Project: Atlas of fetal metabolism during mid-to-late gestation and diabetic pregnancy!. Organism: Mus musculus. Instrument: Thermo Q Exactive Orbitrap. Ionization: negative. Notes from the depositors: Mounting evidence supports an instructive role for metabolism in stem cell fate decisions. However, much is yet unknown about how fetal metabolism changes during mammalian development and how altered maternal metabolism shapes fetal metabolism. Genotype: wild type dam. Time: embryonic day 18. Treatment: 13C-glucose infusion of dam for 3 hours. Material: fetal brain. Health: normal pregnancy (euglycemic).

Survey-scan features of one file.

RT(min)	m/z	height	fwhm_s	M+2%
12.80	188.091	1.2e4	305	-
12.80	281.247	1.2e4	82	-
12.80	200.002	1.1e4	85	-
12.80	243.080	1.1e4	13	-
12.80	104.998	9.4e3	82	-
12.85	272.882	8.2e4	30	-
12.85	516.154	6.2e4	13	-
12.85	494.171	6.2e4	13	-
12.85	182.955	6.0e4	105	-
12.85	538.137	2.8e4	13	-
12.85	313.184	1.6e4	17	-
12.85	285.036	1.6e4	13	-
12.85	99.007	1.1e4	37	-
12.85	297.242	9.0e3	170	-
12.85	118.931	8.2e3	58	-
12.90	195.904	1.3e5	68	-
12.90	170.995	1.1e5	315	-
12.90	114.932	4.0e4	85	-
12.90	319.062	4.0e4	17	-
12.90	112.936	3.1e4	20	-
12.90	196.902	2.6e4	40	-
12.90	273.882	1.6e4	58	-
12.90	290.892	1.5e4	27	-
12.90	411.088	1.3e4	104	-
12.90	115.919	1.3e4	37	-
12.90	144.914	1.2e4	37	-
12.90	226.107	1.1e4	287	-
12.90	336.897	9.8e3	90	-
12.96	192.910	3.5e4	75	-
12.96	182.929	3.1e4	34	-
12.96	341.190	2.9e4	17	-
12.96	173.127	2.0e4	24	-
12.96	154.060	1.8e4	40	-
12.96	99.924	1.6e4	37	-
12.96	195.050	1.5e4	128	-
12.96	125.059	8.8e3	308	-
13.01	369.196	1.2e5	17	-
13.01	347.214	8.1e4	17	-
13.01	293.062	7.8e4	27	-
13.01	279.067	6.9e4	30	-
13.01	384.190	6.8e4	27	-
13.01	271.080	6.2e4	27	-
13.01	124.006	5.5e4	65	-
13.01	178.058	4.8e4	27	-
13.01	232.923	3.7e4	93	-
13.01	211.059	2.7e4	27	-
13.01	156.076	2.2e4	27	-
13.01	135.028	1.9e4	75	-
13.01	343.061	1.9e4	41	-
13.01	521.325	1.8e4	14	-
13.01	369.184	1.6e4	17	-
13.01	295.041	1.6e4	27	-
13.01	391.165	1.5e4	13	-
13.01	445.190	1.4e4	17	-
13.01	123.945	1.3e4	20	-
13.01	315.031	1.3e4	27	-
13.01	467.173	1.3e4	14	-
13.01	489.155	1.1e4	17	-
13.01	138.909	8.2e3	58	-
13.01	262.076	7.9e3	17	-
13.07	235.077	1.1e5	30	-
13.07	301.049	6.7e4	30	-
13.07	213.083	5.5e4	30	-
13.07	154.946	5.3e4	125	-
13.07	229.060	5.1e4	30	-
13.07	257.085	4.7e4	27	-
13.07	253.075	4.6e4	27	-
13.07	391.178	4.2e4	20	-
13.07	174.100	4.1e4	27	-
13.07	362.146	3.7e4	27	-
13.07	315.043	3.5e4	30	-
13.07	319.047	2.5e4	27	-
13.07	251.093	2.0e4	30	-
13.07	276.931	1.5e4	128	-
13.07	337.026	1.4e4	27	-
13.07	475.160	1.3e4	13	-
13.07	251.051	1.2e4	24	-
13.07	341.041	1.2e4	34	-
13.07	407.047	1.2e4	24	-
13.07	317.023	1.1e4	24	-
13.07	222.083	1.1e4	27	-
13.07	385.031	1.1e4	20	-
13.07	176.113	1.0e4	17	-
13.07	329.070	9.8e3	17	-
13.07	255.073	8.5e3	13	-
13.13	295.032	3.2e4	30	-
13.13	335.024	2.0e4	30	-
13.13	173.044	1.7e4	88	-
13.13	258.920	1.6e4	139	-
13.13	328.057	1.3e4	191	-
13.13	293.050	1.2e4	27	-
13.13	166.060	9.1e3	83	-
13.13	164.034	8.8e3	294	-
13.13	485.023	8.2e3	13	-
13.18	173.956	4.8e4	156	-
13.18	183.027	4.6e4	14	-
13.18	174.953	2.8e4	160	-
13.18	178.902	1.9e4	318	-
13.18	173.164	1.4e4	20	-
13.24	317.872	2.0e4	27	-
